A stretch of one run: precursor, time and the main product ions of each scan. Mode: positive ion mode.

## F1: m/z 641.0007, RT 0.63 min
346.1133	21
359.2358	31
392.9495	24
405.9906	49
417.3451	25
464.9345	25
602.0188	24
605.8525	23
618.1632	21
641.0060	100

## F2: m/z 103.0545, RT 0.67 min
95.0477	6
103.0543	100

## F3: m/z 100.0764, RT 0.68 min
81.9440	6
84.0805	10
100.0759	100

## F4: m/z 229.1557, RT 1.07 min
108.0876	7
128.9511	6
129.9474	5
130.0866	4
145.9311	7
163.9366	9
189.0579	6
191.0384	9
201.0841	5
229.1570	100

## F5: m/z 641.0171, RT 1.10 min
240.9834	20
294.1197	21
407.0951	30
415.1444	22
480.0175	29
539.9984	20
572.9518	36
582.0134	20
611.8837	22
641.0146	100

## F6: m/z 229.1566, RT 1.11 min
94.0668	7
127.0715	6
130.0846	7
145.9269	9
166.0916	6
186.9574	7
202.0497	7
206.9427	6
211.1671	8
229.1558	100

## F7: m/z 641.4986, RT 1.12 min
229.0407	60
240.9608	58
308.9914	51
501.9565	53
544.2286	84
549.7422	55
569.8179	56
582.0264	56
582.7469	55
602.0213	100

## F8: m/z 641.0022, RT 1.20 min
228.9150	40
426.0401	31
542.8718	42
560.0236	32
577.0781	42
582.0258	32
589.4290	30
602.0240	47
604.0322	30
641.0053	100

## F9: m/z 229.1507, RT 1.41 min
116.0676	56
118.9364	61
122.0922	58
142.9679	89
145.9268	56
163.9349	100
166.1295	88
204.9717	58
205.0197	70
216.0817	63

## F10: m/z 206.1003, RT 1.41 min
115.0557	8
118.0678	23
129.0517	8
144.0788	10
146.0596	52
147.0609	10
159.0939	17
188.0704	100
189.0782	9
206.0993	8

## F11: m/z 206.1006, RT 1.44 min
118.0646	6
132.0796	16
142.0667	7
143.0677	6
144.0833	9
144.1870	5
146.0602	34
159.0936	16
188.0706	100
189.0775	10

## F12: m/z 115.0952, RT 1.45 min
90.9511	25
115.0950	100

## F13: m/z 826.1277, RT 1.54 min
188.0726	33
371.9211	11
393.9756	14
505.0388	13
603.8284	11
621.9772	15
622.0271	100
622.3362	11
663.9535	9
786.5249	12

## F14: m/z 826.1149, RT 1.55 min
188.0697	15
205.0948	8
233.0037	7
457.9865	7
558.0210	10
622.0289	100
623.0428	10
644.0428	10
677.9543	9
687.7387	8

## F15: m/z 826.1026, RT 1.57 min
188.0692	22
205.0988	22
475.9879	8
541.3397	8
576.6937	8
622.0344	100
623.0320	8
643.7034	8
700.4108	10
803.4410	9

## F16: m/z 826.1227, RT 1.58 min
130.0652	11
203.0816	11
205.0945	15
206.0941	10
353.9658	11
588.5895	9
622.0271	100
623.0292	17
644.0082	11
650.9009	11

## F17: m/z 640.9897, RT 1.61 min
248.9146	38
264.9388	36
340.0066	59
434.9040	35
500.1479	37
562.0227	46
598.9739	51
602.0119	100
602.7437	35
604.0312	38

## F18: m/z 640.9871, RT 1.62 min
267.0303	39
365.8237	36
381.1962	30
428.3654	32
436.9801	33
479.9951	35
549.9076	56
562.9190	31
602.0255	100
617.9771	34

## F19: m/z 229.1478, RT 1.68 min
86.0947	14
114.9559	9
116.0716	100
136.9218	7
145.9539	7
146.9632	7
163.9405	10
176.0785	8
186.9570	12
229.1474	17

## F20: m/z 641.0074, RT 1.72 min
133.0619	40
163.0103	58
231.9070	60
311.9448	53
366.9154	45
401.1397	42
406.7699	45
440.8938	47
602.0238	100
630.8903	55

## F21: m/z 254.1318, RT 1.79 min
89.0603	28
103.0400	55
121.0878	15
133.0857	48
134.0915	12
147.0671	12
151.1034	15
177.1099	12
207.1200	22
239.1499	100

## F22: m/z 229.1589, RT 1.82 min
86.0977	22
116.0708	100
132.0956	6
136.0403	8
167.0061	10
172.9487	6
186.9555	10
204.9633	5
211.0291	6
211.1109	7

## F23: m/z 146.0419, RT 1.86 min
114.9696	17
119.0020	11
121.9965	10
122.0411	12
125.0242	10
130.0894	13
132.9787	17
133.0351	21
134.0318	11
146.0416	100

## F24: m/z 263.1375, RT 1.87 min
261.1305	100
263.1351	32

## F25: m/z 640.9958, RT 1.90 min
209.9653	63
256.1649	61
271.1046	80
400.0305	98
435.9851	76
442.1154	80
481.5291	70
549.0482	63
602.0350	100
603.0242	61

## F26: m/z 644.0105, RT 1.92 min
312.0336	8
354.9757	7
375.9572	6
434.8499	8
454.8596	10
602.0205	20
608.0056	8
619.7386	6
641.0005	29
644.0090	100

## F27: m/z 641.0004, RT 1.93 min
211.1536	35
372.9574	38
395.3319	32
432.9804	42
518.0225	44
572.0901	35
595.6075	36
601.9458	36
602.0236	42
641.0043	100

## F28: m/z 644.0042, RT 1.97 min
195.1140	4
327.8940	4
413.2113	4
499.0429	5
534.5569	5
563.0684	4
602.0262	9
640.9970	13
641.0309	9
644.0084	100

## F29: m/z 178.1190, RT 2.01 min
84.9611	67
91.0520	72
117.0699	72
119.0540	85
128.9500	57
131.0033	78
132.0057	100
139.0506	85
153.8239	37
162.0787	61

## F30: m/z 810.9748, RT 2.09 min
126.0568	21
138.0541	41
168.0648	26
170.0807	69
188.0923	100
204.0864	27
405.1480	23
421.1488	32
608.2302	45
609.2319	23

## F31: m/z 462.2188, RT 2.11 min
159.0978	14
201.0989	18
234.1097	26
280.0995	15
283.1732	17
284.1855	19
459.4825	14
460.1860	27
460.2846	16
462.2240	100

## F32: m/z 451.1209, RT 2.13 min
96.0593	10
180.0787	10
201.0891	10
319.1142	10
374.0273	10
410.1201	10
433.1192	13
438.2443	9
449.1672	15
451.1266	100

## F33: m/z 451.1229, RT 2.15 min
83.0518	6
129.1017	11
175.1211	6
243.8629	7
293.9587	6
326.0701	8
335.1355	6
407.0138	8
430.1830	8
451.1233	100

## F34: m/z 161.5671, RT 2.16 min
100.9907	28
113.0391	19
117.0434	20
119.0039	22
126.0435	100
137.0134	11
139.0505	93
140.0490	11
145.0177	31
148.0575	34

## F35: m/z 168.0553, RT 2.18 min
84.9589	4
117.0409	2
125.9873	4
126.0457	11
133.0144	2
139.0524	13
142.0410	3
148.0572	2
155.0492	2
168.0546	100

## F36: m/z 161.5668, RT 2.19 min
100.0296	9
113.0353	13
119.0519	7
126.0442	100
135.0493	18
139.0523	74
143.0056	7
145.0187	27
146.0277	9
148.0574	74

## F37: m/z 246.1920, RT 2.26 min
86.0965	100
124.0874	15
132.1059	10
149.1319	4
149.9617	5
158.9904	6
175.0897	7
199.1841	9
201.1233	5
212.1542	4

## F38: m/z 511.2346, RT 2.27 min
161.0152	6
187.1057	7
197.1072	8
322.9945	6
349.1110	6
349.1844	17
494.2576	6
508.6955	6
509.1644	35
511.2345	100

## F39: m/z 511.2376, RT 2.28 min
112.0255	7
128.9572	7
215.0527	7
270.1425	7
296.1531	8
299.1574	7
349.1818	24
508.0977	7
509.1626	92
511.2359	100

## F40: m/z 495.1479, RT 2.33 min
136.0733	14
289.1633	10
330.1010	11
349.1549	12
362.0721	12
372.1471	10
435.2672	10
479.2339	12
493.1538	13
495.1494	100

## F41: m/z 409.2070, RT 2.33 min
116.0723	17
136.0743	15
200.1413	14
201.1181	16
277.0908	12
321.1235	14
331.0351	14
342.2318	11
365.1471	100
409.2056	29

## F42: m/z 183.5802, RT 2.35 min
119.0016	9
126.0449	27
139.0523	66
145.0200	15
148.0556	14
160.0573	10
161.0668	100
162.0675	12
163.0276	19
181.0393	10

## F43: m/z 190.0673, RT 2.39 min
126.0425	9
134.0856	3
139.0518	15
145.0176	5
146.0361	3
148.0604	6
161.0647	22
168.0577	5
181.0425	3
190.0686	100

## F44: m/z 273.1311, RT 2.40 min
102.0272	8
129.1026	13
152.9469	9
158.0959	10
173.0121	9
175.1181	17
178.1100	8
220.1439	8
229.1228	9
273.1317	100

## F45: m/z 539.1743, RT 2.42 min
133.0857	5
186.0757	6
283.0804	5
348.0574	6
365.0334	5
419.2331	18
463.1250	5
526.2560	6
537.2081	6
539.1744	100

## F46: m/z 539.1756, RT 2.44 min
161.0630	4
243.0999	4
265.1047	3
377.0236	4
377.1465	8
419.2247	11
467.1061	3
476.7394	3
498.4887	3
539.1737	100

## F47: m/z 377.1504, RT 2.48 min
116.0702	6
170.0730	6
172.0871	31
173.0920	7
198.0664	17
216.0773	16
217.0748	7
233.1649	5
243.0890	100
244.0918	21

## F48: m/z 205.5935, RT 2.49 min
126.0442	16
139.0519	26
145.0194	20
148.0578	23
160.0592	6
161.0654	75
163.0282	29
182.0131	6
183.0782	100
189.0434	32

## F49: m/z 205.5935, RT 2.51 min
117.0379	7
139.0549	15
145.0178	22
148.0574	11
161.0641	70
163.0298	29
181.0331	6
183.0786	100
184.0812	4
189.0443	8

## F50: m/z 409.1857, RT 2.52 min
349.1827	12
407.1888	100
409.1909	8

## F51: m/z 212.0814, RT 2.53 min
126.0457	17
139.0530	23
143.9956	4
148.0538	5
152.0567	10
161.0648	29
163.0292	6
174.0732	5
183.0794	37
212.0811	100

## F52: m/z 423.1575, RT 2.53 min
195.0629	4
207.0598	12
221.0662	5
233.0704	7
251.0801	8
321.1209	10
363.1588	16
364.1654	8
421.1674	100
423.1620	73

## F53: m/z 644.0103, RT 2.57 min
221.1385	20
365.1040	21
410.0661	20
481.2603	45
482.2680	32
585.0876	26
618.1300	19
641.2545	64
641.3707	26
644.0120	100

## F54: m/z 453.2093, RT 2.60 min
193.0524	1
233.0718	2
262.1621	1
289.1562	1
338.0789	1
339.1991	1
387.2153	1
415.2575	1
451.2195	2
453.2091	100

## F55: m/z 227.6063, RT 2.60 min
139.0538	7
145.0183	21
161.0659	36
163.0272	14
174.0714	7
181.0375	9
183.0775	38
189.0435	30
205.0918	100
207.0548	29

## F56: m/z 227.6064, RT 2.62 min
139.0521	12
145.0181	17
161.0665	39
163.0282	19
183.0784	36
189.0440	21
196.0878	7
205.0923	100
207.0539	14
208.0966	6

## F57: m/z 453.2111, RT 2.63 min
393.2095	11
451.2158	100
453.2133	12

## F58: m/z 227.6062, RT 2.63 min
139.0515	13
145.0186	29
161.0640	53
163.0279	39
181.0408	14
183.0779	58
189.0461	30
205.0911	100
206.0953	9
207.0532	55

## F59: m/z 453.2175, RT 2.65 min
393.2093	14
451.2149	100
453.2171	7

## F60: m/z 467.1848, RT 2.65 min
233.0704	7
249.0333	4
265.0942	4
292.0620	6
321.1185	5
365.1526	10
407.1857	29
408.1990	6
465.1911	89
467.1843	100

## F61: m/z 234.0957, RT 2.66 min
126.0433	10
139.0542	10
161.0650	26
168.0562	11
183.0771	16
205.0910	17
207.0573	8
229.9956	11
231.9678	8
234.0944	100

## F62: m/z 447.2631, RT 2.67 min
89.0604	27
103.0401	30
133.0856	19
177.1135	18
191.0919	11
235.1170	9
383.2320	9
429.2342	100
430.2375	20
447.2664	15

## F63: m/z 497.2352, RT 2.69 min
89.0621	3
172.1305	2
231.1042	2
284.1714	2
312.0927	2
458.0670	2
495.1729	2
495.2285	3
495.2942	6
497.2351	100

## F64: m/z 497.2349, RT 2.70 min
101.1050	1
120.0800	1
148.0523	1
171.1124	1
250.1315	1
292.2032	1
470.9702	1
495.2348	2
495.2684	2
497.2357	100

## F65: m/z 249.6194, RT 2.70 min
145.0166	32
161.0650	38
163.0275	26
174.0728	16
183.0780	34
189.0430	30
205.0915	52
207.0533	46
227.1044	100
233.0705	35

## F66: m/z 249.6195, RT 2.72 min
145.0177	22
161.0645	36
163.0274	33
181.0385	14
183.0775	30
189.0435	25
205.0909	46
207.0541	42
227.1046	100
233.0690	36

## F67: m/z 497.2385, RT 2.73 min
437.2370	10
495.2411	100
497.2395	13

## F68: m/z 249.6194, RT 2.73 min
139.0542	18
145.0174	28
161.0657	33
163.0275	28
183.0790	36
189.0439	34
205.0930	77
207.0555	76
227.1059	100
233.0682	54

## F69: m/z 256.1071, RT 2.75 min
152.0574	8
161.0646	17
163.0313	13
168.0544	10
174.0741	11
181.0626	8
205.0914	10
227.1038	10
249.0429	11
256.1077	100

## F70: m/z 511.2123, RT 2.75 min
163.0277	7
251.0880	5
388.1746	4
423.0916	4
451.2143	23
475.2419	4
479.1470	6
509.1559	5
509.2223	100
511.2143	83

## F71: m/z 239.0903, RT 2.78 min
89.0609	15
99.0797	8
121.0626	14
165.0853	12
171.1037	9
175.1161	8
213.8670	7
227.0459	7
234.9556	9
239.0894	100

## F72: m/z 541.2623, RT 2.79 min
233.0708	1
236.1484	1
361.1470	1
447.7564	1
452.1534	1
471.5056	1
489.6831	1
491.1688	1
539.2628	4
541.2617	100

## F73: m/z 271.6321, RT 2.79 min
145.0191	29
161.0655	30
183.0798	33
189.0426	41
205.0918	30
207.0544	38
227.1033	23
233.0709	48
249.1180	100
251.0801	48

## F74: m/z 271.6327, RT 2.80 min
161.0655	32
183.0795	23
189.0431	23
196.0870	23
205.0919	26
207.0544	39
227.1049	36
233.0709	39
249.1175	100
251.0815	34

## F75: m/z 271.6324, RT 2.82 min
145.0180	22
161.0647	27
163.0282	22
183.0771	18
189.0426	23
207.0547	47
227.1048	39
233.0711	51
249.1180	100
251.0812	49

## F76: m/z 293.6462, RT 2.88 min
145.0173	26
161.0640	30
189.0448	40
205.0929	22
207.0541	50
233.0701	55
249.1184	43
251.0808	43
271.1314	100
277.0959	53

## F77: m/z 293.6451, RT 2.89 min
145.0172	25
163.0291	24
174.0731	22
189.0440	24
207.0549	34
233.0705	37
249.1175	29
251.0801	39
271.1306	100
277.0955	41

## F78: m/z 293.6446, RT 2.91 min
145.0181	30
161.0661	22
189.0446	37
207.0531	39
218.0989	22
233.0698	55
249.1184	22
251.0812	43
271.1316	100
277.0952	24

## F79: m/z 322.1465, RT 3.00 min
136.0507	8
137.0432	11
146.0401	12
147.0352	17
168.0546	21
196.0841	23
221.0641	9
249.1210	11
251.0826	9
322.1467	100

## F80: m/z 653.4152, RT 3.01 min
87.0452	7
89.0607	59
131.0700	5
133.0863	63
177.1126	24
221.1398	7
635.3847	87
636.3870	28
637.3877	5
653.4161	100

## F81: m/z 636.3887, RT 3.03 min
87.0450	10
89.0606	82
133.0863	100
175.0968	8
177.1128	54
221.1389	21
265.1659	13
309.1892	10
397.2447	8
636.3891	50

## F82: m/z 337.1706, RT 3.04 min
89.0602	13
133.0868	10
144.0779	8
166.0900	8
177.1115	7
188.1044	10
251.0796	7
315.1564	8
329.1887	8
337.1705	100

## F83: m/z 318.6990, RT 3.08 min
89.0600	89
102.0686	28
124.0823	13
131.0742	10
133.0872	100
146.0931	13
155.1006	19
177.1109	25
221.1442	17
301.1532	11

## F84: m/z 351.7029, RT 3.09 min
89.0602	100
133.0859	60
144.0775	51
166.0911	61
177.1112	29
188.1042	26
210.1184	13
221.1403	14
232.1311	8
351.7055	7

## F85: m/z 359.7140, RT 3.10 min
89.0604	100
133.0869	76
144.0776	49
166.0910	43
177.1125	22
188.1043	48
210.1182	32
337.1715	21
351.2019	45
351.7018	19

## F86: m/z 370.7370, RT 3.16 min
80.0557	14
89.0607	91
102.0685	12
124.0807	12
133.0865	100
155.0986	16
177.1120	55
199.1257	21
221.1384	20
362.2257	13

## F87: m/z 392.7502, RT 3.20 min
87.0450	13
89.0607	100
124.0813	16
133.0863	72
155.0994	16
166.0907	12
177.1133	44
199.1266	21
221.1384	18
391.1933	10

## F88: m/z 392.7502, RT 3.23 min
80.0546	13
89.0598	88
102.0676	14
124.0803	15
133.0867	100
155.1000	20
177.1129	62
199.1264	26
221.1397	26
384.2389	14

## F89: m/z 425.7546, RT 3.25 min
89.0607	93
133.0861	100
144.0774	31
166.0920	41
177.1131	59
188.1035	49
210.1165	33
232.1310	27
417.2409	55
417.7430	21

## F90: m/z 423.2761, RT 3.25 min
89.0606	80
133.0866	100
177.1126	82
188.1024	31
221.1398	38
243.1507	31
406.2528	85
406.7523	33
414.7646	34
417.2393	48

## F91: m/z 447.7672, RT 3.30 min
89.0607	100
133.0860	98
144.0792	21
166.0915	41
177.1139	44
188.1052	35
221.1385	25
428.2629	26
439.2533	50
439.7601	21

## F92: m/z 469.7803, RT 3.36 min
89.0606	100
133.0859	57
166.0911	27
177.1115	45
188.1051	27
199.1268	24
221.1378	24
232.1295	27
461.2632	31
461.7703	27

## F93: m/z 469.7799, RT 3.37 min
89.0605	86
103.0402	20
133.0873	100
144.0763	19
177.1115	40
210.1181	35
221.1371	35
232.1322	28
450.2826	22
461.2687	48

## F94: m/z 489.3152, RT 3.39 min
89.0610	100
133.0862	77
144.0775	31
177.1136	73
188.1036	27
210.1167	27
221.1389	35
480.8062	31
481.3045	34
483.2806	61

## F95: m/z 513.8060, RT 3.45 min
89.0607	100
133.0856	85
166.0897	20
177.1127	62
188.1023	35
210.1177	28
221.1391	22
232.1268	21
505.2894	49
505.7943	33

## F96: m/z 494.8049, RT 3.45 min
80.0563	15
89.0608	69
102.0679	18
124.0843	13
133.0867	100
155.1004	33
177.1122	59
199.1255	27
221.1391	40
243.1525	16

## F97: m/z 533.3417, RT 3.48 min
89.0600	95
133.0869	100
166.0917	29
177.1132	47
221.1382	36
232.1319	24
524.8292	64
527.3070	59
527.8098	26
531.2918	44

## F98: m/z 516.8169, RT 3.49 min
87.0455	10
89.0612	72
102.0696	11
133.0863	100
155.0992	11
177.1139	56
193.0499	15
199.1252	36
221.1387	29
243.1568	10

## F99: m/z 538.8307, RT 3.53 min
89.0608	89
90.0641	16
124.0800	13
133.0874	100
146.0945	12
155.0996	47
168.1053	12
177.1119	50
199.1266	30
243.1492	23

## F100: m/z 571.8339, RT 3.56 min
87.0462	11
89.0605	100
133.0849	80
144.0762	19
166.0902	15
177.1119	38
188.1044	25
221.1395	31
243.1508	19
295.6881	12

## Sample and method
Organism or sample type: Homo sapiens
MS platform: maXis
Study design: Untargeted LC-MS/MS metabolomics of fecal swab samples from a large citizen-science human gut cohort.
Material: feces
Clinical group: unhealthy (not otherwise specified)
Extract: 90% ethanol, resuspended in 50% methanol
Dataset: AmericanGut3K dataset
